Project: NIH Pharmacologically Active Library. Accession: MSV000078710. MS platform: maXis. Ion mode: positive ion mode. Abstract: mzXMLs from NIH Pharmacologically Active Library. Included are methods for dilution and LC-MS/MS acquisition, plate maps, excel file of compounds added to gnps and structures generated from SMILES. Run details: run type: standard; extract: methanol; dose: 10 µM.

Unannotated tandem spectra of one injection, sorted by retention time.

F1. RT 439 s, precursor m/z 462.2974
108.0545 [63.9]; 108.8878 [100.0]; 109.0062 [57.3]; 117.0694 [55.7]; 124.1242 [80.3]; 158.0790 [65.6]; 167.1337 [80.3]; 175.1501 [63.9]; 178.0012 [72.1]; 178.0888 [60.7]; 207.1670 [67.2]; 217.2063 [67.2]; 241.1552 [91.8]; 277.1801 [68.9]; 305.1568 [78.7]; 331.3262 [70.5]; 353.1729 [67.2]; 459.3416 [67.2]

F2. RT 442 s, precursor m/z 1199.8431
204.2211 [2.8]; 219.1720 [4.1]; 246.8632 [2.7]; 318.3838 [2.4]; 354.7680 [2.7]; 413.6697 [2.7]; 453.6940 [2.6]; 494.4194 [3.2]; 535.3926 [4.5]; 536.8811 [2.6]; 537.3918 [100.0]; 538.3931 [46.6]; 539.3936 [12.5]; 540.3931 [4.0]; 685.4332 [11.8]; 686.4404 [7.1]; 922.5837 [3.1]; 1197.7827 [3.8]

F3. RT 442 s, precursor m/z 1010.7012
369.2039 [2.1]; 496.2927 [44.8]; 497.2970 [13.2]; 498.2992 [2.3]; 537.3931 [100.0]; 538.3972 [33.1]; 539.3945 [17.3]; 540.3927 [3.6]

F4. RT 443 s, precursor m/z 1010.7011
107.9676 [2.4]; 200.1178 [2.5]; 224.2050 [3.0]; 229.9544 [2.4]; 267.7320 [2.6]; 338.8643 [2.9]; 444.9821 [2.4]; 459.8921 [2.6]; 462.7776 [2.7]; 496.2952 [49.1]; 496.5151 [2.7]; 497.2941 [18.7]; 498.3010 [3.5]; 537.3953 [100.0]; 538.3945 [31.4]; 539.2220 [2.8]; 539.3931 [12.0]; 540.4039 [2.9]

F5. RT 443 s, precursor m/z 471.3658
107.0864 [14.4]; 147.1152 [15.1]; 159.1167 [13.1]; 165.0688 [17.4]; 185.8924 [15.7]; 189.1672 [17.1]; 215.1257 [13.8]; 230.1023 [15.1]; 250.0635 [100.0]; 254.1621 [14.1]; 306.1240 [83.3]; 339.1515 [15.4]; 362.1841 [94.8]; 363.1872 [17.4]; 402.3849 [13.4]; 418.2437 [17.4]; 469.3535 [23.6]; 471.3589 [35.7]

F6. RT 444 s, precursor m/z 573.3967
115.0496 [17.6]; 129.0166 [19.8]; 134.0957 [15.6]; 173.0859 [17.2]; 186.0892 [19.8]; 240.9585 [27.9]; 250.0633 [17.2]; 409.1430 [17.2]; 423.1679 [16.0]; 423.3276 [22.5]; 467.2628 [16.4]; 496.2981 [25.2]; 527.2313 [22.1]; 531.4579 [19.8]; 535.5816 [19.5]; 536.9044 [16.0]; 563.8064 [19.5]; 573.3953 [100.0]

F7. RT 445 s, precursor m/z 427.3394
91.0529 [29.4]; 125.0951 [36.0]; 161.1391 [36.0]; 165.0688 [36.0]; 177.9827 [30.9]; 192.1435 [30.2]; 217.0802 [33.8]; 259.0882 [41.2]; 267.3024 [33.1]; 322.9245 [34.6]; 332.2906 [34.6]; 373.4214 [30.2]; 385.2129 [37.5]; 407.0055 [38.2]; 424.3261 [33.8]; 424.3889 [30.9]; 425.2857 [43.4]; 427.3368 [100.0]

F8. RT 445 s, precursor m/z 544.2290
129.0690 [17.6]; 131.0852 [51.1]; 143.0846 [15.3]; 242.0957 [15.8]; 243.1015 [24.1]; 276.0545 [24.0]; 277.0645 [20.6]; 278.0736 [100.0]; 279.0753 [42.6]; 280.0734 [29.1]; 292.0873 [54.4]; 293.0926 [19.7]; 294.0850 [25.9]; 306.1025 [18.0]; 422.1659 [83.3]; 423.1715 [39.8]; 424.1646 [38.8]; 456.1510 [16.0]

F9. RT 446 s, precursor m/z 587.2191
91.0556 [14.8]; 113.0566 [18.6]; 116.0610 [15.4]; 129.0695 [28.6]; 131.0864 [64.2]; 132.0914 [24.2]; 143.0845 [18.1]; 157.1035 [48.8]; 177.0328 [30.0]; 278.0767 [24.6]; 292.0840 [25.3]; 380.1218 [17.4]; 402.1395 [17.7]; 422.1664 [100.0]; 422.6596 [18.1]; 423.1696 [37.1]; 424.1615 [37.4]; 536.2109 [16.5]

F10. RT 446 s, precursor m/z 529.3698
104.9959 [20.9]; 109.1040 [22.4]; 117.0890 [21.4]; 131.0845 [25.7]; 143.0243 [23.8]; 161.0280 [38.6]; 177.0308 [26.2]; 184.8940 [25.2]; 188.0303 [21.9]; 189.1537 [20.9]; 302.2297 [23.3]; 316.2711 [23.3]; 360.1382 [27.6]; 429.4063 [22.9]; 458.0845 [22.4]; 508.7597 [22.9]; 527.4208 [36.7]; 529.3685 [100.0]

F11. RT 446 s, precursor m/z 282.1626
95.0812 [14.0]; 107.0482 [32.6]; 119.0874 [13.2]; 120.0549 [39.4]; 123.0788 [14.8]; 129.0733 [13.2]; 135.0798 [25.4]; 144.0439 [13.5]; 154.0666 [25.7]; 156.0747 [13.0]; 174.1009 [14.8]; 182.0905 [13.5]; 183.0663 [37.7]; 184.0695 [15.5]; 184.1128 [14.0]; 223.1336 [14.0]; 226.0962 [100.0]; 227.0960 [29.5]

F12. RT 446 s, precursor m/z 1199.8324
92.1044 [4.5]; 163.1058 [4.7]; 198.7856 [6.6]; 259.1654 [9.0]; 268.9092 [6.6]; 367.8885 [6.3]; 445.5117 [4.7]; 453.2285 [4.7]; 495.6778 [4.7]; 537.3904 [100.0]; 538.3975 [15.0]; 539.3969 [18.0]; 539.4814 [4.6]; 685.4337 [11.2]; 686.4385 [6.1]; 730.3004 [4.8]; 787.3096 [4.9]; 1197.7568 [8.8]

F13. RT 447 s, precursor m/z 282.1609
105.0711 [19.8]; 107.0503 [36.5]; 115.0506 [20.0]; 119.0492 [18.8]; 119.0856 [28.5]; 120.0549 [70.6]; 123.0778 [16.3]; 133.0748 [24.4]; 135.0822 [19.3]; 155.0691 [31.3]; 156.0676 [16.3]; 163.1064 [21.6]; 170.0921 [19.3]; 182.0830 [20.7]; 183.0667 [34.7]; 198.0917 [23.2]; 226.0975 [100.0]; 282.1594 [34.5]

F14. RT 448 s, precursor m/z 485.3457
107.0844 [11.9]; 149.1404 [11.9]; 174.1271 [13.5]; 177.1658 [14.1]; 206.1142 [9.7]; 207.1127 [12.4]; 211.0786 [15.7]; 213.9423 [10.8]; 229.1223 [11.1]; 229.1886 [13.8]; 234.2268 [11.1]; 238.1174 [9.5]; 262.1407 [11.6]; 299.6918 [10.5]; 315.2348 [10.5]; 433.3332 [10.0]; 455.3069 [10.5]; 485.3433 [100.0]

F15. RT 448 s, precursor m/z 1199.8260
143.0971 [5.7]; 145.9540 [6.3]; 219.1718 [9.6]; 220.1775 [5.8]; 416.1472 [5.9]; 439.2490 [5.7]; 524.8396 [6.5]; 530.4126 [5.4]; 537.2939 [5.4]; 537.3939 [100.0]; 538.3973 [41.2]; 539.3884 [15.7]; 540.3959 [9.5]; 685.4336 [12.0]; 686.4299 [9.9]; 717.4271 [5.5]; 731.4193 [8.4]; 1197.7413 [9.7]

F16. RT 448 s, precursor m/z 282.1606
103.0531 [31.4]; 105.0701 [35.4]; 109.0644 [27.4]; 114.0909 [29.7]; 120.0540 [39.4]; 130.0813 [30.3]; 134.0727 [30.9]; 145.0991 [31.4]; 163.1031 [29.2]; 172.1105 [34.3]; 181.1216 [29.2]; 183.0651 [56.0]; 197.9360 [27.4]; 212.1335 [30.3]; 226.0988 [100.0]; 227.1022 [48.6]; 255.0703 [28.0]; 262.1211 [32.0]

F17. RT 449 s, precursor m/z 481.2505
116.9532 [63.6]; 165.0176 [97.0]; 174.0876 [69.7]; 192.1324 [66.7]; 207.1068 [57.6]; 213.0406 [75.8]; 256.1363 [65.1]; 288.2600 [65.1]; 294.1835 [68.2]; 341.3381 [68.2]; 371.8191 [71.2]; 409.1926 [60.6]; 421.2743 [77.3]; 439.2778 [100.0]; 463.3386 [75.8]; 477.9889 [63.6]; 479.3475 [65.1]; 481.2452 [86.4]

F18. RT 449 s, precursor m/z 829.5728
161.1365 [17.5]; 243.1342 [14.3]; 258.1918 [15.6]; 300.8365 [14.6]; 537.4024 [22.5]; 554.3611 [17.5]; 717.4479 [17.1]; 726.4982 [15.6]; 728.5121 [20.3]; 750.7450 [15.6]; 754.4889 [18.7]; 755.5031 [100.0]; 756.5159 [34.9]; 757.5138 [26.7]; 773.4753 [19.4]; 811.5764 [24.1]; 826.9150 [14.9]; 829.5635 [53.3]

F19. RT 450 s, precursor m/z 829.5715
169.0614 [27.7]; 243.1250 [27.2]; 243.1467 [27.7]; 247.1198 [26.1]; 339.2840 [34.8]; 359.3640 [27.7]; 388.0031 [24.5]; 687.4279 [26.1]; 715.3917 [25.0]; 716.4774 [36.4]; 717.4603 [28.8]; 752.5133 [27.7]; 754.4418 [32.6]; 754.4922 [64.7]; 755.4959 [78.8]; 756.4948 [100.0]; 757.4819 [35.3]; 773.4646 [25.5]

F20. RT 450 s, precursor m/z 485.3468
65.8982 [27.9]; 124.0799 [28.5]; 133.9806 [22.9]; 191.1818 [29.6]; 224.1335 [21.8]; 235.0515 [27.9]; 247.0942 [26.8]; 248.1064 [21.8]; 264.0518 [33.0]; 265.0625 [56.4]; 278.2382 [22.9]; 345.3064 [23.5]; 377.1858 [41.9]; 385.2050 [24.6]; 401.0486 [26.8]; 444.3191 [23.5]; 483.3726 [54.7]; 485.3476 [100.0]

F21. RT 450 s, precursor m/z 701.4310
187.0761 [66.6]; 197.9641 [42.1]; 227.2041 [42.1]; 229.1583 [39.5]; 328.3009 [38.6]; 353.8054 [39.5]; 544.9311 [38.6]; 570.3757 [43.0]; 589.2973 [41.2]; 619.3604 [39.5]; 619.4298 [44.8]; 633.9185 [38.6]; 645.3578 [100.0]; 646.3749 [71.1]; 657.4233 [43.9]; 657.4886 [38.6]; 699.4315 [68.4]; 699.4873 [97.4]

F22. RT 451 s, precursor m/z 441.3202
115.9738 [78.3]; 134.1027 [100.0]; 160.1024 [73.3]; 163.1438 [66.6]; 175.1397 [71.7]; 193.1601 [86.6]; 197.1081 [78.3]; 207.0840 [76.6]; 249.1483 [83.3]; 273.1095 [79.9]; 283.1835 [71.7]; 288.1858 [71.7]; 293.1024 [79.9]; 330.3018 [71.7]; 337.0824 [86.6]; 367.4303 [75.0]; 399.2793 [78.3]; 424.2455 [93.3]

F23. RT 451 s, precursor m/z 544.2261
129.0721 [16.9]; 131.0853 [80.2]; 133.0996 [15.5]; 143.0871 [13.2]; 157.1002 [22.0]; 243.1081 [20.0]; 276.0550 [32.3]; 277.0646 [25.7]; 278.0721 [100.0]; 279.0753 [22.6]; 280.0714 [50.2]; 292.0890 [73.5]; 293.0913 [31.3]; 294.0854 [24.6]; 318.1034 [15.3]; 422.1661 [85.0]; 423.1708 [25.9]; 424.1660 [26.0]

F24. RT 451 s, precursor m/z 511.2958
53.0437 [28.8]; 136.1132 [26.8]; 137.1391 [27.3]; 153.0794 [25.8]; 185.9889 [24.2]; 204.1474 [26.8]; 216.1781 [23.2]; 229.1540 [43.4]; 233.2318 [23.7]; 236.1804 [27.3]; 271.1594 [27.3]; 275.1174 [87.4]; 276.1276 [26.3]; 300.7851 [31.3]; 400.3198 [26.3]; 482.3158 [29.3]; 509.3464 [25.2]; 511.2931 [100.0]

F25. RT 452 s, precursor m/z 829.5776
211.9934 [31.4]; 328.1389 [26.3]; 688.4263 [30.4]; 715.4385 [66.0]; 716.4393 [38.1]; 717.4369 [28.3]; 718.4542 [26.3]; 719.4971 [28.3]; 727.5034 [26.8]; 739.4745 [25.8]; 754.4741 [45.9]; 754.5161 [41.2]; 755.4966 [100.0]; 756.4979 [74.2]; 757.5107 [32.0]; 757.5545 [26.3]; 773.5112 [30.9]; 811.5509 [40.2]

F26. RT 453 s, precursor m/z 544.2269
95.0870 [56.3]; 115.0551 [42.7]; 135.1165 [46.6]; 160.9927 [44.7]; 164.9820 [42.7]; 169.0278 [47.6]; 179.1716 [53.4]; 211.1306 [44.7]; 245.2244 [47.6]; 250.1548 [50.5]; 260.1658 [47.6]; 278.0729 [100.0]; 375.2391 [47.6]; 425.9323 [44.7]; 481.1843 [50.5]; 490.2774 [45.6]; 541.4484 [63.1]; 541.4861 [67.0]

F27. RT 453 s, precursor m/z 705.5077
104.8756 [48.4]; 225.8652 [41.8]; 227.1472 [41.8]; 227.1922 [49.5]; 248.2347 [45.1]; 263.1923 [57.2]; 271.9826 [48.4]; 299.1476 [51.7]; 429.7485 [50.5]; 508.3960 [50.5]; 519.2755 [46.2]; 590.3092 [76.9]; 620.1635 [47.3]; 646.3568 [47.3]; 646.3909 [68.1]; 662.3939 [48.4]; 703.4855 [51.7]; 705.5058 [100.0]

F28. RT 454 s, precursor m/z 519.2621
133.0938 [3.8]; 143.0160 [3.7]; 158.0965 [3.8]; 206.1599 [4.4]; 251.0584 [6.8]; 251.1380 [4.0]; 307.1021 [5.2]; 308.1109 [3.8]; 345.1642 [8.8]; 363.1713 [5.3]; 436.0718 [3.6]; 455.4086 [3.8]; 479.2662 [65.3]; 480.2681 [12.2]; 481.2821 [5.3]; 503.2329 [4.9]; 516.3112 [3.7]; 519.2589 [100.0]

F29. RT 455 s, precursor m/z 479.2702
124.8525 [3.3]; 170.0098 [3.2]; 223.1630 [3.0]; 231.1359 [2.8]; 251.0453 [15.5]; 252.0464 [14.7]; 253.0488 [4.0]; 262.1469 [2.8]; 263.1016 [3.5]; 292.0832 [2.8]; 307.1042 [5.7]; 308.1124 [6.7]; 309.1170 [4.5]; 341.0440 [2.8]; 364.1749 [3.5]; 412.6987 [2.8]; 464.7319 [3.2]; 479.2684 [100.0]

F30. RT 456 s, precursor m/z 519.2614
87.8678 [4.5]; 135.9807 [4.2]; 159.1217 [4.5]; 165.0739 [4.2]; 179.8034 [4.4]; 290.0944 [4.8]; 333.8415 [5.2]; 401.2264 [9.2]; 402.2198 [5.7]; 421.4867 [4.8]; 431.1562 [4.3]; 479.2649 [23.1]; 480.2690 [14.5]; 482.8005 [5.7]; 503.2326 [5.7]; 517.3123 [4.6]; 517.3771 [5.9]; 519.2573 [100.0]

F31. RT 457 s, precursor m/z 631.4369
153.8017 [7.3]; 158.9209 [9.1]; 160.0747 [8.4]; 162.1260 [7.3]; 177.1101 [7.3]; 245.0872 [9.4]; 298.0744 [7.7]; 299.0717 [9.1]; 353.0870 [7.8]; 562.0781 [8.0]; 585.4218 [16.6]; 587.3461 [7.5]; 597.9134 [7.8]; 628.5461 [10.7]; 628.7675 [10.2]; 628.8873 [7.7]; 629.6063 [8.9]; 631.4373 [100.0]

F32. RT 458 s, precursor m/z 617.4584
95.0889 [41.5]; 110.9411 [39.2]; 122.0969 [40.8]; 133.0606 [39.2]; 222.0614 [36.2]; 287.0786 [34.6]; 334.1691 [34.6]; 394.2104 [59.2]; 414.0181 [36.2]; 423.0984 [37.7]; 423.3932 [36.9]; 443.2583 [43.1]; 497.2717 [74.6]; 521.2556 [45.4]; 544.7546 [36.9]; 614.3908 [36.2]; 615.5585 [36.9]; 617.4677 [100.0]

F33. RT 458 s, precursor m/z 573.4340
98.0599 [9.8]; 123.1173 [9.6]; 145.1087 [9.6]; 149.1257 [9.3]; 184.8857 [9.3]; 206.2142 [10.8]; 240.1395 [9.1]; 240.9637 [10.2]; 255.0514 [14.2]; 278.0855 [10.2]; 292.0811 [9.6]; 395.2267 [10.4]; 407.0417 [9.6]; 472.0809 [10.2]; 498.3058 [11.5]; 508.2925 [9.8]; 532.3715 [9.8]; 573.4283 [100.0]

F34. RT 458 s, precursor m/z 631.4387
121.0589 [13.1]; 136.0713 [14.6]; 149.1403 [11.1]; 184.8911 [13.4]; 191.9256 [12.1]; 210.0359 [11.4]; 301.2131 [11.4]; 438.4108 [14.1]; 462.2812 [13.1]; 475.2170 [14.9]; 475.3081 [13.9]; 519.2476 [12.1]; 585.4346 [16.2]; 591.1968 [11.4]; 628.7476 [13.9]; 628.9173 [12.6]; 629.8879 [12.6]; 631.4379 [100.0]

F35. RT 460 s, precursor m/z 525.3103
121.1027 [34.8]; 143.0160 [37.9]; 160.9597 [39.4]; 173.1199 [37.9]; 229.1633 [38.6]; 233.0645 [36.4]; 275.1160 [84.9]; 276.1174 [41.7]; 285.1931 [50.0]; 321.1849 [35.6]; 326.0615 [37.1]; 435.3903 [37.1]; 472.8508 [36.4]; 475.8678 [38.6]; 481.2812 [73.5]; 482.2786 [37.1]; 523.3972 [53.0]; 525.3088 [100.0]

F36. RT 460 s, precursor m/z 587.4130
55.0054 [11.2]; 114.0888 [9.7]; 131.0843 [9.3]; 135.0238 [10.3]; 153.0694 [9.1]; 160.0822 [10.1]; 279.1784 [9.3]; 280.0833 [9.3]; 298.2977 [9.9]; 380.7879 [12.4]; 422.1669 [15.3]; 519.2567 [32.6]; 520.2684 [16.3]; 536.2404 [9.1]; 542.4202 [9.1]; 546.3722 [9.1]; 559.4056 [9.5]; 587.4111 [100.0]

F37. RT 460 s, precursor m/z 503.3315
147.1130 [30.8]; 173.0440 [29.0]; 235.0484 [100.0]; 260.1203 [26.0]; 273.1149 [29.6]; 291.1086 [74.0]; 293.1398 [32.5]; 314.1541 [26.6]; 333.1110 [28.4]; 347.1686 [37.3]; 347.2005 [33.1]; 371.2015 [32.5]; 385.2358 [27.2]; 391.1958 [47.9]; 392.1954 [31.4]; 459.2434 [27.2]; 500.3631 [26.6]; 501.4081 [41.4]

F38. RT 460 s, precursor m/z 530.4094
109.1039 [40.2]; 129.9837 [42.1]; 149.1086 [44.9]; 250.0318 [59.8]; 261.2454 [34.6]; 266.2003 [37.4]; 275.1162 [42.1]; 284.1924 [37.4]; 305.0942 [44.9]; 334.3072 [37.4]; 354.2921 [40.2]; 426.1743 [43.9]; 433.2500 [36.5]; 454.0885 [35.5]; 487.3200 [51.4]; 491.3529 [58.9]; 528.4036 [100.0]; 530.4159 [69.2]

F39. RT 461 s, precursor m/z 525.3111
147.1151 [30.6]; 166.0162 [32.6]; 180.0704 [31.3]; 184.8958 [33.3]; 186.0919 [34.0]; 219.1730 [32.0]; 230.1747 [34.7]; 245.0341 [37.4]; 269.2027 [31.3]; 275.1174 [98.6]; 277.2894 [30.6]; 287.9424 [30.6]; 289.1257 [36.1]; 300.1809 [34.0]; 479.4564 [36.7]; 482.2977 [31.3]; 523.5660 [34.0]; 525.3065 [100.0]

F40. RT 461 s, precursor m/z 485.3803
123.0996 [13.5]; 123.1150 [13.5]; 133.0996 [11.4]; 147.1199 [14.3]; 185.1455 [13.2]; 187.1468 [13.2]; 207.1297 [13.5]; 230.1988 [12.0]; 233.1617 [14.3]; 238.7749 [15.5]; 263.0725 [11.7]; 317.3086 [13.5]; 335.3451 [14.6]; 425.0779 [17.2]; 428.2768 [12.9]; 445.2968 [12.0]; 483.3657 [14.9]; 485.3796 [100.0]

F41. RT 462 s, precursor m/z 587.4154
129.0776 [34.4]; 131.0889 [27.0]; 183.0957 [29.4]; 219.1760 [45.4]; 231.1753 [31.9]; 271.1525 [31.9]; 279.0795 [28.8]; 340.1624 [27.6]; 347.1690 [34.4]; 347.7441 [35.0]; 435.0165 [35.0]; 472.3617 [27.0]; 474.4143 [28.2]; 519.2609 [68.7]; 531.3613 [43.6]; 546.3488 [28.2]; 548.4443 [27.0]; 587.4088 [100.0]

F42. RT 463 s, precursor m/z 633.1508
173.1278 [30.9]; 184.1152 [30.9]; 226.0337 [42.8]; 226.9491 [30.3]; 287.0128 [29.6]; 355.0810 [29.0]; 459.3501 [27.6]; 519.2714 [39.5]; 524.8392 [28.3]; 583.8828 [32.9]; 592.1552 [27.6]; 598.3513 [29.0]; 610.0290 [30.3]; 629.7659 [49.3]; 630.7402 [29.6]; 631.0452 [30.3]; 631.4299 [100.0]; 633.1440 [61.9]

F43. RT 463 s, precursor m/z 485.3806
95.0908 [24.0]; 107.0946 [35.9]; 117.0953 [26.3]; 132.9871 [31.1]; 133.0990 [28.1]; 137.1320 [33.5]; 146.9583 [23.4]; 180.1330 [24.0]; 187.1523 [28.1]; 189.1611 [25.1]; 220.8943 [31.7]; 229.1854 [23.4]; 291.2618 [23.4]; 368.6520 [23.4]; 377.9193 [23.4]; 437.4194 [32.3]; 483.3404 [44.9]; 485.3770 [100.0]

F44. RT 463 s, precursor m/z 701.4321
44.9890 [32.9]; 115.0752 [29.4]; 226.9428 [31.5]; 253.8766 [28.7]; 335.2322 [28.7]; 357.8789 [37.1]; 375.3198 [28.0]; 381.3124 [28.7]; 417.9556 [30.8]; 457.2878 [33.6]; 461.2973 [39.2]; 461.3443 [29.4]; 477.3713 [27.3]; 507.0726 [28.7]; 553.3636 [28.0]; 645.3723 [39.9]; 699.4318 [55.2]; 701.4227 [100.0]

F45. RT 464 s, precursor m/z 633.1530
158.9611 [14.0]; 208.0273 [13.4]; 227.0331 [13.4]; 270.9823 [13.4]; 284.0412 [13.4]; 287.0112 [13.1]; 301.2027 [15.2]; 302.0565 [13.1]; 310.3173 [13.4]; 355.2220 [14.6]; 356.0673 [33.5]; 359.0350 [15.9]; 372.7947 [18.6]; 393.2270 [13.7]; 550.1005 [14.6]; 629.5563 [14.6]; 631.3907 [49.4]; 633.1484 [100.0]

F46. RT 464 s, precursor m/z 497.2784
95.0869 [59.4]; 123.1173 [54.2]; 131.0844 [43.8]; 133.0986 [54.2]; 182.0631 [58.3]; 191.1488 [49.0]; 208.9124 [50.0]; 226.9462 [45.8]; 253.1129 [45.8]; 259.1843 [47.9]; 285.8053 [44.8]; 290.0675 [44.8]; 369.2759 [44.8]; 396.3710 [49.0]; 441.2108 [68.8]; 442.2224 [62.5]; 481.7780 [44.8]; 495.4131 [100.0]

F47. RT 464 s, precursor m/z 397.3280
132.1027 [68.3]; 148.1139 [66.7]; 161.0911 [73.3]; 167.0308 [73.3]; 172.0062 [60.0]; 176.9883 [100.0]; 183.1093 [73.3]; 184.1152 [83.3]; 195.0624 [75.0]; 241.1027 [75.0]; 247.0260 [60.0]; 271.0871 [70.0]; 298.3012 [68.3]; 335.2432 [61.6]; 394.3329 [70.0]; 395.1515 [70.0]; 395.1792 [91.6]; 395.3256 [61.6]

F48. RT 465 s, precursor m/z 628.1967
149.0447 [48.7]; 207.0343 [51.6]; 219.1715 [25.6]; 223.0646 [82.3]; 225.0425 [37.9]; 226.0431 [29.6]; 267.0010 [36.1]; 281.0523 [59.2]; 285.0078 [54.9]; 287.0110 [25.6]; 299.0626 [100.0]; 300.0582 [31.4]; 311.2985 [26.7]; 341.0259 [36.5]; 355.0722 [43.7]; 356.0779 [26.0]; 429.0938 [48.4]; 519.2682 [39.7]

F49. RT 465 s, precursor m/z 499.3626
135.1210 [48.2]; 158.9635 [43.5]; 161.1365 [43.5]; 177.1657 [44.5]; 187.1577 [43.5]; 253.0051 [47.2]; 261.1038 [49.1]; 290.0842 [50.9]; 305.3584 [43.5]; 346.7834 [44.5]; 369.1947 [47.2]; 409.2771 [49.1]; 441.2147 [71.3]; 497.2674 [54.7]; 497.2807 [62.0]; 497.3854 [100.0]; 497.4569 [43.5]; 497.8285 [61.1]

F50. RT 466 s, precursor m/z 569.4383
116.0166 [46.8]; 117.0712 [63.7]; 122.0947 [46.0]; 137.0597 [44.4]; 143.0874 [49.2]; 157.0998 [63.7]; 158.1078 [53.2]; 223.1154 [54.8]; 306.0943 [51.6]; 307.2030 [62.1]; 351.0387 [75.8]; 353.0460 [39.5]; 413.1517 [49.2]; 489.3210 [40.3]; 513.3754 [47.6]; 567.2518 [50.8]; 567.3748 [100.0]; 569.4428 [46.8]

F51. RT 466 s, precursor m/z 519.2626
124.0864 [22.5]; 155.1746 [22.0]; 184.8910 [18.7]; 197.0465 [20.6]; 240.1084 [20.1]; 293.0988 [19.1]; 337.2540 [21.5]; 371.1631 [20.6]; 414.3095 [22.0]; 443.1030 [21.5]; 444.1048 [23.0]; 451.3358 [22.0]; 479.2821 [32.5]; 481.4632 [20.1]; 496.0582 [22.0]; 517.3630 [34.9]; 517.3745 [33.5]; 519.2558 [100.0]

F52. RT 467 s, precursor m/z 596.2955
140.0160 [4.6]; 188.8361 [3.0]; 197.1080 [2.7]; 219.1702 [3.2]; 236.0731 [3.2]; 245.2242 [3.3]; 309.1130 [3.6]; 425.3858 [2.9]; 441.2081 [6.2]; 497.2740 [10.8]; 498.2672 [4.2]; 499.2685 [4.0]; 515.8137 [2.8]; 519.4998 [2.8]; 549.1392 [3.2]; 550.2124 [2.8]; 594.4805 [4.3]; 596.2910 [100.0]

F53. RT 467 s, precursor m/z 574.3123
116.0171 [100.0]; 147.1165 [28.4]; 203.1058 [21.9]; 235.0505 [26.7]; 242.9861 [19.6]; 259.1693 [23.3]; 291.1176 [22.4]; 305.0778 [21.3]; 313.0755 [21.3]; 351.0406 [24.1]; 367.2432 [22.7]; 431.1345 [23.0]; 445.1985 [59.4]; 446.1873 [25.0]; 446.1938 [19.6]; 488.2179 [23.6]; 537.3009 [32.4]; 543.2594 [27.6]

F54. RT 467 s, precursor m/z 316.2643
131.8854 [10.5]; 146.0645 [9.3]; 174.0850 [11.2]; 188.1065 [10.9]; 188.9920 [9.3]; 202.1259 [11.8]; 216.1428 [9.9]; 230.1524 [23.6]; 244.1688 [9.1]; 245.1775 [13.0]; 256.1459 [11.2]; 258.1822 [17.7]; 260.0533 [17.3]; 286.2182 [11.8]; 300.2316 [42.3]; 301.2376 [26.1]; 314.2468 [10.9]; 316.2626 [100.0]

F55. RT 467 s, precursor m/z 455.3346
107.9697 [24.5]; 111.1151 [27.1]; 115.8687 [25.0]; 120.0558 [32.8]; 173.1356 [22.4]; 198.1292 [22.9]; 208.0218 [24.0]; 226.0594 [25.5]; 240.1764 [24.5]; 249.2173 [30.2]; 293.0172 [27.1]; 312.2169 [31.2]; 378.0160 [27.1]; 389.0152 [25.0]; 396.9218 [27.6]; 411.2808 [24.0]; 453.2225 [24.5]; 455.3302 [100.0]

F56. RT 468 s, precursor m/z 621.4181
71.9191 [28.3]; 149.9093 [25.7]; 181.1002 [26.2]; 328.1710 [26.7]; 343.1387 [25.1]; 349.2053 [31.4]; 393.1993 [29.3]; 455.2216 [25.1]; 504.0741 [23.0]; 538.3164 [23.0]; 602.4625 [36.1]; 603.3519 [25.7]; 603.4008 [26.2]; 603.5133 [23.0]; 619.3641 [37.2]; 619.4425 [23.0]; 619.4966 [26.7]; 621.4115 [100.0]

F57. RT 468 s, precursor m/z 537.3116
131.0889 [2.4]; 189.1726 [3.1]; 191.1680 [2.1]; 197.0717 [1.9]; 219.1643 [2.0]; 253.9115 [2.1]; 276.0149 [2.1]; 283.7933 [2.0]; 329.0826 [2.5]; 395.2740 [2.4]; 424.3683 [2.0]; 433.8468 [1.9]; 460.1182 [2.3]; 494.3355 [2.1]; 497.2723 [3.5]; 507.2519 [2.0]; 535.6322 [2.0]; 537.3097 [100.0]

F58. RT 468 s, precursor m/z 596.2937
112.8972 [15.9]; 129.9905 [19.6]; 130.1631 [14.8]; 158.9618 [23.7]; 161.1315 [20.4]; 190.0030 [16.3]; 271.1067 [17.8]; 310.3066 [16.7]; 312.3224 [17.0]; 331.2067 [22.2]; 334.9043 [17.8]; 358.3497 [17.8]; 497.2427 [17.4]; 509.3294 [17.8]; 559.3068 [14.8]; 593.4996 [17.0]; 593.5508 [14.4]; 596.2871 [100.0]

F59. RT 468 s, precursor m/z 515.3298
137.1343 [20.8]; 160.1275 [19.2]; 177.0810 [18.0]; 197.0357 [44.9]; 215.0368 [25.7]; 218.1107 [19.6]; 227.0721 [19.2]; 291.0745 [92.7]; 292.0740 [28.2]; 344.7370 [19.6]; 347.0542 [22.0]; 347.1405 [93.5]; 348.1405 [33.5]; 385.1971 [18.8]; 403.2024 [100.0]; 403.2597 [18.4]; 404.2077 [48.2]; 513.4017 [20.4]

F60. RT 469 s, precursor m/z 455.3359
97.1023 [30.8]; 111.0774 [23.7]; 140.9929 [27.2]; 161.1340 [26.0]; 164.9997 [23.1]; 177.1578 [30.8]; 192.0154 [40.8]; 197.9920 [26.6]; 206.0541 [23.1]; 208.0309 [54.4]; 218.0313 [24.9]; 349.1523 [23.7]; 358.0070 [28.4]; 373.0060 [29.6]; 390.0469 [27.8]; 406.0222 [24.3]; 453.3185 [29.6]; 455.3295 [100.0]
